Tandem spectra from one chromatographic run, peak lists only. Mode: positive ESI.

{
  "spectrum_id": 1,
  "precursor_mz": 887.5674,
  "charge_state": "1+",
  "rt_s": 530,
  "peakList": [[593.2745, 100], [533.2540, 81], [592.2664, 48], [869.5652, 4]]
}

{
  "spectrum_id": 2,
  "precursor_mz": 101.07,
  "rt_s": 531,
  "peakList": [[101.0713, 100], [101.0349, 66], [101.1077, 51], [101.0792, 16]]
}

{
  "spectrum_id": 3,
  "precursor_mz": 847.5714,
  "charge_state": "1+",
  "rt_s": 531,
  "peakList": [[569.2748, 100], [568.2672, 34], [847.5699, 16], [779.5634, 6], [537.2497, 5]]
}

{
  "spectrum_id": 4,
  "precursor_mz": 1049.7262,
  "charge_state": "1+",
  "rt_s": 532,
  "peakList": [[1049.7240, 100], [769.4843, 24], [755.5074, 14], [797.5191, 13], [771.4963, 12], [781.5209, 8], [753.4932, 4], [771.3677, 2], [505.3149, 2], [819.8792, 1], [308.2398, 1], [309.2415, 1]]
}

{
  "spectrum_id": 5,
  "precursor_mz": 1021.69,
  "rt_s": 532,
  "peakList": [[1021.6938, 100], [741.4539, 31], [727.4747, 17], [769.4833, 16], [755.5057, 11], [317.2080, 3], [433.2195, 2], [289.1777, 2], [491.2610, 2], [477.2839, 2]]
}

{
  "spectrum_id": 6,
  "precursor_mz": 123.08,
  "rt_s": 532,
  "peakList": [[123.0794, 100], [123.0918, 73], [123.1168, 20], [123.0667, 16]]
}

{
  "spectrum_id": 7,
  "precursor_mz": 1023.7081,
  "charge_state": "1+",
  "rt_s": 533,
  "peakList": [[1023.7079, 100], [743.4690, 46], [771.5010, 21], [729.4896, 7], [755.5020, 5], [769.4844, 4], [435.2365, 3], [453.2471, 3], [742.4587, 2]]
}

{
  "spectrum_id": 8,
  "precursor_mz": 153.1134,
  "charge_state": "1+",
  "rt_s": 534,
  "peakList": [[112.0871, 100], [153.1134, 59], [136.0868, 30], [111.0919, 19], [110.0716, 13], [111.0798, 8], [109.0766, 4], [107.0857, 4], [117.9597, 3], [135.1169, 3]]
}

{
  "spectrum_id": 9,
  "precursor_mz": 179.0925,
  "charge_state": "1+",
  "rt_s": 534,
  "peakList": [[137.0821, 100], [179.0926, 20], [138.1023, 6], [162.1026, 6], [120.0558, 5], [136.0872, 4], [110.0716, 3]]
}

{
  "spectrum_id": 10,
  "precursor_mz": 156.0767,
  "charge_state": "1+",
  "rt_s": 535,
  "peakList": [[110.0715, 100], [139.0737, 29], [114.0665, 18], [156.0799, 12], [139.1233, 5], [111.0922, 4], [115.0503, 3], [112.0873, 3]]
}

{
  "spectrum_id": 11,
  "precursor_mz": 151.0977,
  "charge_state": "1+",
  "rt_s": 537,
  "peakList": [[151.0977, 100], [111.0793, 63], [110.0715, 46], [124.0871, 13], [134.0713, 11], [107.0858, 11], [109.0763, 7], [109.0648, 3], [133.1010, 3], [105.0702, 2], [107.0604, 2], [109.1014, 2]]
}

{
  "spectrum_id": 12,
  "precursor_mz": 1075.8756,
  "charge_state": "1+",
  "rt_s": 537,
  "peakList": [[229.0011, 100], [601.4882, 53], [213.0058, 37], [214.9854, 26], [769.6692, 25], [247.0116, 19], [267.0890, 18], [325.0766, 18], [197.0118, 16], [171.0139, 16], [281.1045, 16], [232.9964, 9], [254.9982, 9], [254.9612, 8]]
}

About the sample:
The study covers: Homo sapiens, Felis catus
Acquired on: qExactive
Preparation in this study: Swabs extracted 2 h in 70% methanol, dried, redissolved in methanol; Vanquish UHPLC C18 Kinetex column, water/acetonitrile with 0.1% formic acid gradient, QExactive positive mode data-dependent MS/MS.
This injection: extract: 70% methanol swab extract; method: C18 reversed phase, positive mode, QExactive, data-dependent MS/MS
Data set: Fermentation Festival Samples GNPS
Keywords: Fermentation
